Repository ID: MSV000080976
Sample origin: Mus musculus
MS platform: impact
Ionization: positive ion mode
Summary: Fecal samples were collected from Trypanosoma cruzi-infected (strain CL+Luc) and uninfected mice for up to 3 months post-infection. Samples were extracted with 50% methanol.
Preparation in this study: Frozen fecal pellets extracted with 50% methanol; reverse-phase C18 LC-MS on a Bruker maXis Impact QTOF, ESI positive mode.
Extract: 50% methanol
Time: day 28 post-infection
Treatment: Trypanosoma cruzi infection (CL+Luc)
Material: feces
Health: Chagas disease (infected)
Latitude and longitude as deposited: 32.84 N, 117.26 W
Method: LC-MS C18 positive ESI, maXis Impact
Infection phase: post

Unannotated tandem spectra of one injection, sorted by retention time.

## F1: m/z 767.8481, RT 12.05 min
744.849, 940 / 745.183, 999 / 745.516, 722 / 745.853, 387
746.186, 193 / 764.196, 417 / 764.529, 520 / 764.864, 390
765.196, 229 / 765.532, 98

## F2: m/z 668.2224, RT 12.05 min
226.955, 433 / 438.292, 315 / 467.312, 356 / 496.331, 348
648.691, 396 / 648.946, 313 / 665.957, 693 / 666.211, 999
666.457, 664 / 666.709, 311

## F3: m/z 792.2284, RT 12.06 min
117.095, 335 / 424.277, 321 / 438.292, 416 / 447.297, 322
511.336, 391 / 744.850, 999 / 745.183, 917 / 745.513, 712
788.869, 327 / 789.210, 350

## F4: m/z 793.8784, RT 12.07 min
117.095, 53 / 175.137, 43 / 424.275, 44 / 453.296, 55
482.317, 47 / 496.330, 50 / 744.848, 133 / 745.182, 131
745.516, 84 / 793.880, 999

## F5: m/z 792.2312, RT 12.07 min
424.277, 456 / 453.297, 533 / 482.319, 451 / 496.334, 447
540.362, 493 / 621.424, 458 / 737.502, 419 / 744.847, 882
745.186, 999 / 745.516, 683

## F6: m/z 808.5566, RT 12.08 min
117.095, 45 / 388.245, 37 / 409.273, 38 / 417.270, 41
467.311, 48 / 475.310, 52 / 504.330, 43 / 563.378, 53
759.860, 37 / 808.556, 999

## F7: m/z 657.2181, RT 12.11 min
117.096, 617 / 409.269, 705 / 409.770, 634 / 438.293, 923
467.316, 999 / 496.330, 757 / 518.345, 645 / 525.356, 848
583.396, 678 / 599.389, 660

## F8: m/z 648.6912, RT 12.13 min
380.244, 35 / 438.294, 33 / 467.312, 55 / 496.328, 57
511.338, 34 / 518.346, 35 / 525.353, 52 / 554.382, 37
583.391, 42 / 648.691, 999

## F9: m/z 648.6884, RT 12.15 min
117.095, 39 / 424.273, 40 / 447.297, 44 / 467.311, 55
489.324, 54 / 490.314, 39 / 496.335, 58 / 525.352, 55
583.394, 49 / 648.690, 999

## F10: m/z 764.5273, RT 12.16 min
380.249, 82 / 409.270, 93 / 438.290, 101 / 467.312, 115
525.355, 87 / 744.848, 363 / 745.182, 435 / 745.516, 262
745.853, 125 / 764.530, 999

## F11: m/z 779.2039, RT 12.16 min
117.096, 87 / 175.137, 59 / 431.281, 53 / 438.292, 55
447.296, 60 / 460.304, 54 / 467.309, 62 / 489.323, 53
496.329, 53 / 779.206, 999

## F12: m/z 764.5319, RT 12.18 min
409.270, 108 / 438.292, 98 / 467.311, 112 / 496.332, 133
525.351, 87 / 744.847, 400 / 745.181, 420 / 745.516, 237
745.854, 112 / 764.530, 999

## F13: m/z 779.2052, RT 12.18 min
117.095, 56 / 175.135, 41 / 438.292, 54 / 447.293, 42
460.305, 58 / 467.308, 61 / 518.346, 57 / 759.521, 44
759.858, 46 / 779.205, 999

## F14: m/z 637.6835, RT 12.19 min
158.969, 55 / 226.955, 112 / 409.271, 81 / 438.288, 83
467.311, 72 / 525.857, 56 / 634.173, 86 / 634.429, 102
634.679, 53 / 637.684, 999

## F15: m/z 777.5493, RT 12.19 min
117.095, 529 / 157.126, 565 / 175.137, 633 / 438.290, 591
460.301, 784 / 467.311, 787 / 489.320, 606 / 518.347, 660
774.534, 999 / 774.860, 542

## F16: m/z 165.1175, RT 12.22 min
66.041, 100 / 83.068, 51 / 107.065, 999 / 120.086, 45
124.091, 606 / 148.090, 160 / 163.100, 54

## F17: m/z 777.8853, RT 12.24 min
117.095, 999 / 175.137, 537 / 409.271, 807 / 467.317, 565
496.335, 481 / 518.344, 550 / 759.523, 676 / 774.196, 688
774.538, 738 / 774.874, 657

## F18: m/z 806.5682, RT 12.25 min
117.095, 663 / 157.124, 523 / 175.138, 999 / 226.954, 999
438.288, 624 / 447.295, 659 / 504.329, 545 / 533.354, 471
695.452, 476 / 759.850, 528
